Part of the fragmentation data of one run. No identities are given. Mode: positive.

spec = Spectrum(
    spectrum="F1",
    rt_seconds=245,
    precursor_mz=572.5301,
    MZ=[570.2889,565.6123,535.5151,527.0152,526.9497,526.5054,509.9835,507.9247,507.5058,490.9195,477.0020,473.0410,451.4930,442.9693,436.9314,404.9785,404.4897,372.9256,357.9331,257.1992,246.0262,223.0869,197.0045,168.0303,157.0583,149.0060,146.0613,145.0950],
    y=[0.134,0.112,0.286,0.174,0.116,1.000,0.188,0.130,0.152,0.130,0.143,0.125,0.121,0.174,0.134,0.103,0.112,0.125,0.130,0.112,0.107,0.107,0.152,0.121,0.098,0.107,0.103,0.121]
)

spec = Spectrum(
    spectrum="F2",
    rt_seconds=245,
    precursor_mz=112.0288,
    MZ=[112.0280,109.0366,107.0260,106.9630,103.9078,103.0209,102.0271,100.0348,99.0208,97.0283,94.0141,93.0194,89.9502,88.0234,84.0147,79.0185,75.0110],
    y=[1.000,0.027,0.026,0.020,0.019,0.032,0.056,0.082,0.065,0.085,0.030,0.064,0.020,0.147,0.075,0.025,0.028]
)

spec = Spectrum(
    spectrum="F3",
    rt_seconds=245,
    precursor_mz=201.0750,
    MZ=[201.0759,182.0311,176.9677,156.0297,154.9557,150.9791,87.0278],
    y=[1.000,0.231,0.213,0.127,0.131,0.100,0.054]
)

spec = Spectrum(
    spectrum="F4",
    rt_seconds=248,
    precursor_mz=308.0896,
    MZ=[306.3021,306.2520,303.0938,299.0825,297.0158,288.0484,286.0671,285.0909,285.0632,285.0286,280.9161,271.1149,267.0621,224.9417,221.0298,205.1059,200.9911,171.0137,160.0545,153.0045,149.0069,147.0837,146.0290,130.9837,125.0302,123.0371,115.0248,101.0972],
    y=[0.338,0.571,1.000,0.390,0.325,0.325,0.480,0.338,0.325,0.325,0.338,0.377,0.403,0.325,0.403,0.377,0.493,0.325,0.428,0.351,0.338,0.286,0.428,0.364,0.416,0.299,0.428,0.351]
)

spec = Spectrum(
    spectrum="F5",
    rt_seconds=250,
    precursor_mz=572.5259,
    MZ=[565.9553,535.5098,534.0144,528.5003,527.5115,527.0068,526.5092,521.8958,503.1995,467.9803,462.9781,451.4994,411.0374,408.9345,405.1612,395.4825,383.4619,321.9174,314.6905,271.9339,269.0192,268.9370,250.9084,244.9500,228.0783,223.0472,149.0123,130.9965],
    y=[0.108,0.311,0.113,0.144,0.126,0.270,1.000,0.149,0.135,0.122,0.135,0.126,0.117,0.108,0.117,0.113,0.144,0.113,0.158,0.108,0.113,0.113,0.104,0.104,0.153,0.122,0.149,0.203]
)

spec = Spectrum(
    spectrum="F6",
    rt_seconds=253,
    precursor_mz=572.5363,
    MZ=[544.2629,543.4288,535.5147,527.0063,526.5049,512.9650,511.3922,499.0583,498.6669,495.3864,482.3091,474.1366,459.0507,451.9628,431.9370,419.0981,378.0827,359.0417,342.0204,339.0683,296.1500,282.9170,274.2566,248.8209,171.0106,163.0494,130.9995,112.9879],
    y=[0.140,0.185,0.115,0.440,1.000,0.105,0.125,0.115,0.110,0.105,0.190,0.180,0.120,0.125,0.110,0.135,0.145,0.110,0.255,0.145,0.125,0.180,0.105,0.115,0.105,0.175,0.130,0.130]
)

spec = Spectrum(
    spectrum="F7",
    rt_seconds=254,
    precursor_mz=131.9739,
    MZ=[122.0144,113.9655,112.0275,103.0169,102.0263,99.0195,96.9118,92.9526,86.0971],
    y=[0.084,0.172,1.000,0.130,0.147,0.315,0.067,0.097,0.227]
)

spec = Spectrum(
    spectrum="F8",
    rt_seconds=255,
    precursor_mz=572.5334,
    MZ=[569.2937,553.4937,538.0099,528.5060,526.5057,526.4003,513.2314,511.0264,482.8398,458.2447,458.0764,453.9469,449.0484,446.9261,438.8702,416.5117,393.9707,393.0889,368.8890,368.0251,310.9649,299.8623,274.1457,242.0347,222.9410,133.0831,113.9768,110.0715],
    y=[0.078,0.109,0.112,0.085,1.000,0.075,0.075,0.088,0.078,0.092,0.099,0.082,0.075,0.129,0.078,0.105,0.082,0.085,0.126,0.078,0.122,0.150,0.082,0.078,0.133,0.190,0.071,0.075]
)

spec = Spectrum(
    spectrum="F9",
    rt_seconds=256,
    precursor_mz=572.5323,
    MZ=[569.7953,539.9986,536.0086,527.0033,526.5089,526.4379,509.5066,505.5342,501.0849,481.0521,480.1253,479.2477,476.3286,442.4953,406.9362,388.8407,338.7624,332.1237,278.9657,268.9248,209.0201,186.8224,184.1317,181.8737,175.0151,161.0034,149.9907,87.0528],
    y=[0.118,0.093,0.111,0.464,1.000,0.249,0.118,0.125,0.114,0.128,0.104,0.194,0.097,0.104,0.107,0.107,0.114,0.111,0.097,0.107,0.097,0.114,0.135,0.131,0.104,0.107,0.097,0.104]
)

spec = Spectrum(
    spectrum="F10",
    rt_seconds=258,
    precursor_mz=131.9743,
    MZ=[131.9776,121.0353,112.0292,99.0197,98.0138,97.0068,93.0187,86.0964,84.0177],
    y=[0.073,0.130,1.000,0.050,0.126,0.160,0.103,0.153,0.134]
)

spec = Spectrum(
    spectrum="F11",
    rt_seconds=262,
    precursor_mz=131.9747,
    MZ=[121.0328,112.0292,99.0188,93.0208,92.9796,90.9462,86.0984],
    y=[0.422,1.000,0.213,0.202,0.064,0.050,0.273]
)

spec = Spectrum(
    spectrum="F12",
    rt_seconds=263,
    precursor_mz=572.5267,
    MZ=[570.3048,565.9669,553.4992,535.5121,527.5143,527.0261,526.5045,526.4183,499.9286,493.1227,479.0274,468.4240,462.7411,459.1990,453.9549,451.0369,404.4852,395.4872,269.0227,244.9052,238.9546,215.9821,214.0880,184.8915,168.9844,167.0148,163.0873,149.0108],
    y=[0.142,0.187,0.146,0.196,0.132,0.301,1.000,0.137,0.119,0.119,0.119,0.155,0.151,0.128,0.128,0.151,0.164,0.137,0.132,0.160,0.151,0.151,0.183,0.128,0.119,0.132,0.142,0.361]
)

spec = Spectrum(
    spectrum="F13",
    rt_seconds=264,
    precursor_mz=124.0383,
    MZ=[124.0406,122.0995,113.9616,109.0387,103.0117,100.0287,91.0265,88.0224],
    y=[1.000,0.099,0.078,0.088,0.085,0.126,0.139,0.095]
)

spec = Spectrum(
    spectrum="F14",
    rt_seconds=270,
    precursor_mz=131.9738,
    MZ=[131.9737,122.0219,121.0331,120.9959,114.0709,112.0293,99.0183,93.0203,90.0145],
    y=[0.149,0.098,0.387,0.111,0.060,1.000,0.162,0.149,0.140]
)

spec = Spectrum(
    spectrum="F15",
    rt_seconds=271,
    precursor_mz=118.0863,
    MZ=[118.0875,99.0442],
    y=[1.000,0.099]
)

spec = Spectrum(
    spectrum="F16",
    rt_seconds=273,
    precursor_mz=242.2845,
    MZ=[242.2867,229.1080,226.1853,223.1641,213.1234,201.1259,200.0786,199.0652,198.9880,182.1245,180.9855,177.0201,150.9673,149.0192,141.1244,134.0602,130.9984,126.0314],
    y=[1.000,0.078,0.090,0.059,0.050,0.109,0.106,0.050,0.056,0.081,0.146,0.072,0.040,0.199,0.087,0.044,0.090,0.103]
)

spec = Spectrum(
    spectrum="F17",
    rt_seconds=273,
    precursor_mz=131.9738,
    MZ=[124.0616,121.9691,121.0347,112.0266,111.0211,108.9090,105.0238,102.0244,99.0221,98.9766,86.0943,84.0168],
    y=[0.050,0.114,1.000,0.868,0.132,0.064,0.109,0.141,0.155,0.100,0.114,0.123]
)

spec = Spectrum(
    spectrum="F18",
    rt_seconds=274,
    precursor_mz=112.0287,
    MZ=[112.0280,110.0354,110.0071,109.0395,103.0282,100.0349,99.0223,99.0070,97.0272,93.0215,91.9787,90.0147,88.0240,84.0153,79.9175,79.0200],
    y=[1.000,0.037,0.020,0.062,0.026,0.036,0.089,0.047,0.121,0.217,0.056,0.061,0.030,0.027,0.013,0.028]
)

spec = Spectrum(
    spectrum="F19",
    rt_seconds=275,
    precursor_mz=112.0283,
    MZ=[112.0279,107.0178,105.9474,102.0226,100.0322,99.0197,97.0297,97.0064,93.0208,90.0161,88.0711,88.0249,84.0125],
    y=[1.000,0.063,0.034,0.034,0.117,0.161,0.093,0.039,0.261,0.076,0.036,0.060,0.035]
)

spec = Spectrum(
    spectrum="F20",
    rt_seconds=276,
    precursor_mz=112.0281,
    MZ=[112.0288,109.1457,109.0383,107.0212,106.0341,103.0239,100.0308,99.0213,98.9959,97.0307,93.0198,90.0173,88.9535,88.0225,84.0148,83.0595,79.0192,78.9988],
    y=[1.000,0.013,0.046,0.031,0.034,0.032,0.051,0.068,0.034,0.034,0.229,0.038,0.046,0.066,0.027,0.032,0.033,0.032]
)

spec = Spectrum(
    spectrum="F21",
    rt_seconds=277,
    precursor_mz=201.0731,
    MZ=[201.0715,181.0353,176.9734,132.9621,128.9491,108.0471,87.0306],
    y=[1.000,0.111,0.091,0.107,0.082,0.095,0.123]
)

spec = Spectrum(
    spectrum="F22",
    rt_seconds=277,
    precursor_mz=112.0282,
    MZ=[112.0284,108.9875,108.0286,106.0326,106.0135,102.0423,102.0224,100.0332,100.0142,99.0196,98.0139,97.8684,97.0288,97.0098,93.0205,90.0106,88.9544,88.0236,84.0137,79.0176],
    y=[1.000,0.036,0.068,0.061,0.063,0.099,0.065,0.131,0.086,0.378,0.070,0.072,0.189,0.187,0.232,0.108,0.052,0.324,0.167,0.099]
)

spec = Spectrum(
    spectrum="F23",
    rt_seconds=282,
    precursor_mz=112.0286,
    MZ=[112.0279,106.0337,99.0199,97.0281,93.0225,90.0148,88.0232,84.0272,84.0147,80.0129,79.0166],
    y=[1.000,0.041,0.274,0.292,0.220,0.077,0.238,0.077,0.062,0.090,0.100]
)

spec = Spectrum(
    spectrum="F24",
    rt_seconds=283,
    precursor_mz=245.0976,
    MZ=[245.0993,229.0242,217.1658,212.1473,204.0718,184.9946,184.9433,177.0254,171.0325,149.1010,148.8954,131.0023,130.0188],
    y=[1.000,0.083,0.098,0.094,0.047,0.225,0.080,0.098,0.065,0.105,0.080,0.083,0.065]
)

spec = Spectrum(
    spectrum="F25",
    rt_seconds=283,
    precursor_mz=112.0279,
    MZ=[112.0285,103.0225,100.0272,99.0205,97.0264,97.0087,93.0192,91.0247,90.0135,89.9669,88.0259,84.0132],
    y=[1.000,0.099,0.090,0.228,0.065,0.090,0.352,0.062,0.099,0.099,0.194,0.082]
)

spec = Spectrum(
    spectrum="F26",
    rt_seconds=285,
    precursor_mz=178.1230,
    MZ=[178.1253,167.0529,167.0191,158.0210,155.0292,150.0070,149.0139,131.0035,120.0542,119.0503,101.0052,99.8635,98.9775],
    y=[1.000,0.144,0.159,0.097,0.065,0.119,0.188,0.303,0.112,0.191,0.069,0.101,0.069]
)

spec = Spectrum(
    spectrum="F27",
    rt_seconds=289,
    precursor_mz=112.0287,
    MZ=[112.0283,106.0144,102.0263,101.1368,100.0323,99.0224,98.0055,97.1246,97.0265,96.9884,96.0095,94.0737,93.0209,90.0164,88.0234,75.0104],
    y=[1.000,0.070,0.192,0.029,0.064,0.328,0.066,0.024,0.322,0.070,0.077,0.062,0.542,0.126,0.606,0.081]
)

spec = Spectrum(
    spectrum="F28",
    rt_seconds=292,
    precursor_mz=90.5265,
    MZ=[89.0189,88.0237,79.0186,78.9995],
    y=[0.049,1.000,0.124,0.067]
)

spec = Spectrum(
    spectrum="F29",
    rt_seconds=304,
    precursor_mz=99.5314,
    MZ=[96.0109,87.0031,82.0135],
    y=[0.536,1.000,0.411]
)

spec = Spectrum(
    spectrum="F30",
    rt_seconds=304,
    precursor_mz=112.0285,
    MZ=[112.0289,108.0277,103.0198,100.0375,99.0174,97.0251,95.0219,93.0209,90.0150,88.0507,88.0247,84.0164,79.0193],
    y=[1.000,0.047,0.047,0.042,0.147,0.209,0.061,0.377,0.138,0.051,0.211,0.056,0.023]
)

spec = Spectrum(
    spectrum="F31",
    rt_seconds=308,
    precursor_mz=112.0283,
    MZ=[112.0289,101.0305,100.0331,99.0150,97.0282,97.0115,93.0211,93.0049,90.0146,88.0240,84.0126,78.9970],
    y=[1.000,0.058,0.087,0.120,0.137,0.060,0.041,0.045,0.048,0.321,0.055,0.046]
)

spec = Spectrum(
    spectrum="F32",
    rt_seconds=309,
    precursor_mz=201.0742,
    MZ=[201.0764,192.0053,177.0576,176.9647,163.9895,160.0567,158.9637,156.9809,156.0337,154.0624,153.9641,135.1135,116.9167,114.9738,109.0465],
    y=[1.000,0.062,0.105,0.101,0.113,0.074,0.125,0.113,0.082,0.132,0.082,0.117,0.066,0.078,0.105]
)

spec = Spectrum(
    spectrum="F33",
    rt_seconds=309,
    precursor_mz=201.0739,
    MZ=[201.0738,195.9719,176.9703,161.0317,159.1367,146.9621],
    y=[1.000,0.110,0.093,0.068,0.065,0.037]
)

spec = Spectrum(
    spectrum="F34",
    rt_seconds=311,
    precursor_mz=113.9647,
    MZ=[113.9630,109.0168,95.0181,90.9492],
    y=[0.361,0.374,0.434,1.000]
)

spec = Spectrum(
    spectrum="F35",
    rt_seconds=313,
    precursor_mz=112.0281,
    MZ=[112.0286,109.0388,108.0260,105.9914,105.9343,99.0201,98.0263,97.0232,97.0126,95.0492,94.0214,93.0190,88.0961,88.0780,88.0235,87.9291,84.0144,79.0189,75.0102],
    y=[1.000,0.061,0.061,0.061,0.048,0.285,0.046,0.146,0.144,0.052,0.063,0.046,0.039,0.043,0.359,0.059,0.054,0.111,0.046]
)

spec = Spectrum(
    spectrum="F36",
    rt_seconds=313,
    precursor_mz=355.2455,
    MZ=[355.2460,353.3228,353.2207,349.3102,336.0453,335.3045,331.3004,331.2684,326.9066,313.2936,294.8358,293.1483,285.0633,267.2626,256.8729,251.8522,251.0103,244.0754,239.0502,205.0117,204.0709,186.9800,184.9372,151.9821,149.0281,131.0899,120.9888],
    y=[1.000,0.071,0.051,0.067,0.067,0.099,0.119,0.087,0.047,0.146,0.071,0.071,0.075,0.099,0.075,0.079,0.158,0.043,0.091,0.043,0.075,0.067,0.138,0.083,0.111,0.075,0.099]
)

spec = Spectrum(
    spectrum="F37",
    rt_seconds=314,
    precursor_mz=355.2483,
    MZ=[355.2440,353.2381,333.3033,332.2632,327.2575,326.8737,320.9469,316.0681,315.0639,299.1932,296.0719,288.8430,287.0553,261.0502,244.0784,243.0637,237.0201,230.1449,221.0443,220.2495,214.0198,176.0202,169.1359,167.0235,147.0690,141.1376,129.0526,119.0846],
    y=[1.000,0.126,0.094,0.061,0.065,0.058,0.065,0.053,0.061,0.058,0.070,0.053,0.056,0.070,0.053,0.051,0.073,0.063,0.075,0.109,0.058,0.061,0.099,0.053,0.056,0.070,0.063,0.070]
)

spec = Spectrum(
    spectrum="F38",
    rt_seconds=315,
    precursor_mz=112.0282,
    MZ=[112.0277,109.0388,107.0187,99.0214,98.0210,97.0296,97.0094,93.0216,88.0239,84.0860,79.0198,75.0098],
    y=[1.000,0.247,0.104,0.267,0.087,0.562,0.115,0.674,0.285,0.090,0.090,0.094]
)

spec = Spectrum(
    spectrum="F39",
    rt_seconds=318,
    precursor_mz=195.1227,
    MZ=[195.1235,181.8978,179.0745,177.0059,170.9766,167.0238,151.0958,136.0469,135.0448,117.0679,112.0306,89.0543],
    y=[1.000,0.185,0.185,0.116,0.100,0.111,0.100,0.127,0.217,0.058,0.164,0.222]
)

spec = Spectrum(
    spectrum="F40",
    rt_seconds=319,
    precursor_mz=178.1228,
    MZ=[178.1245,167.0233,163.1342,149.0178,144.8993,131.0019,119.0479,118.0873,115.9852,112.0270,101.0041,92.9409],
    y=[1.000,0.186,0.142,0.162,0.170,0.182,0.101,0.101,0.130,0.113,0.113,0.081]
)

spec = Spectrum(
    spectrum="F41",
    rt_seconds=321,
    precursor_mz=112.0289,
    MZ=[112.0281,108.0192,107.0125,100.0331,99.0233,97.0272,93.0204,89.0012,88.9508,88.0244,84.0095,75.0403],
    y=[1.000,0.061,0.080,0.063,0.188,0.270,0.491,0.068,0.041,0.106,0.061,0.061]
)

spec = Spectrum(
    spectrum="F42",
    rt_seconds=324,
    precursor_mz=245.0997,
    MZ=[245.0995,243.2881,233.1189,229.0359,227.0209,226.1767,222.0533,221.1236,212.1485,207.0338,206.9780,202.9940,184.9930,183.0266,180.9857,176.8822,167.0186,166.9757,152.9248,130.9994],
    y=[1.000,0.151,0.215,0.093,0.219,0.102,0.112,0.185,0.112,0.098,0.127,0.156,0.219,0.054,0.234,0.107,0.224,0.098,0.171,0.141]
)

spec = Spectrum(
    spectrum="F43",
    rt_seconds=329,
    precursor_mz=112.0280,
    MZ=[112.0277,109.0168,106.9580,102.0246,100.9437,100.0312,100.0086,99.0198,98.0108,97.0282,97.0123,94.0281,93.0204,88.0219,79.0192],
    y=[1.000,0.027,0.030,0.037,0.034,0.051,0.044,0.042,0.081,0.313,0.054,0.031,0.059,0.158,0.037]
)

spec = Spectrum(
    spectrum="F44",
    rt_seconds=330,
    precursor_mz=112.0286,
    MZ=[112.0296,103.0194,102.0257,100.0370,99.0222,97.0265,93.0189,91.0282,88.9552,88.0262,85.0167,83.9956,83.0632,79.0173],
    y=[1.000,0.048,0.049,0.058,0.060,0.156,0.158,0.060,0.083,0.037,0.060,0.027,0.039,0.151]
)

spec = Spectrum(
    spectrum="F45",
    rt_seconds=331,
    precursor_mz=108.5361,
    MZ=[98.0159,96.0098,95.0100,87.0030],
    y=[0.688,0.492,0.426,1.000]
)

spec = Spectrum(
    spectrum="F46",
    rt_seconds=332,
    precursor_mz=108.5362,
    MZ=[107.0224,105.0134,95.0149,90.9043,86.9997],
    y=[1.000,0.193,0.509,0.333,0.526]
)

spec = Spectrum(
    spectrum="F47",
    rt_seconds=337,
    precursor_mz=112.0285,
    MZ=[112.0288,108.9298,106.9592,99.0193,97.0284,96.9456,93.0208,91.0485,88.0219,83.9955],
    y=[1.000,0.086,0.100,0.223,0.245,0.071,0.126,0.093,0.112,0.100]
)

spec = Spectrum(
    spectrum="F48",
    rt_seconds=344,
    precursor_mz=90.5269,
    MZ=[88.0235,87.9092,86.9935,79.0187],
    y=[1.000,0.076,0.079,0.209]
)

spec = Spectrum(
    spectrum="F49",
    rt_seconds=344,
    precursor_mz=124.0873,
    MZ=[124.0856,84.9636],
    y=[1.000,0.081]
)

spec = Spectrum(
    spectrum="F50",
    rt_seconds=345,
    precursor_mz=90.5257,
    MZ=[88.0235,87.0024,79.0172],
    y=[1.000,0.069,0.248]
)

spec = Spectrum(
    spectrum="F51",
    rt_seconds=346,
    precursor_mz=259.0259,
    MZ=[259.0244,253.9482,241.0964,237.0247,235.0599,224.0120,223.0501,215.7678,214.1123,212.9879,212.1115,205.0124,202.9947,200.8817,192.0095,189.0807,187.0389,186.9847,184.9866,181.0365,168.0211,167.0248,166.9808,149.0111,146.0669,131.0027,130.0723,112.9909],
    y=[0.355,0.092,0.042,0.052,0.064,0.066,1.000,0.061,0.078,0.049,0.045,0.080,0.233,0.085,0.094,0.056,0.075,0.129,0.412,0.085,0.042,0.195,0.096,0.188,0.064,0.132,0.073,0.096]
)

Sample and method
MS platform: maXis
Sample: run type: blank
Title: CalTech murine model autism study
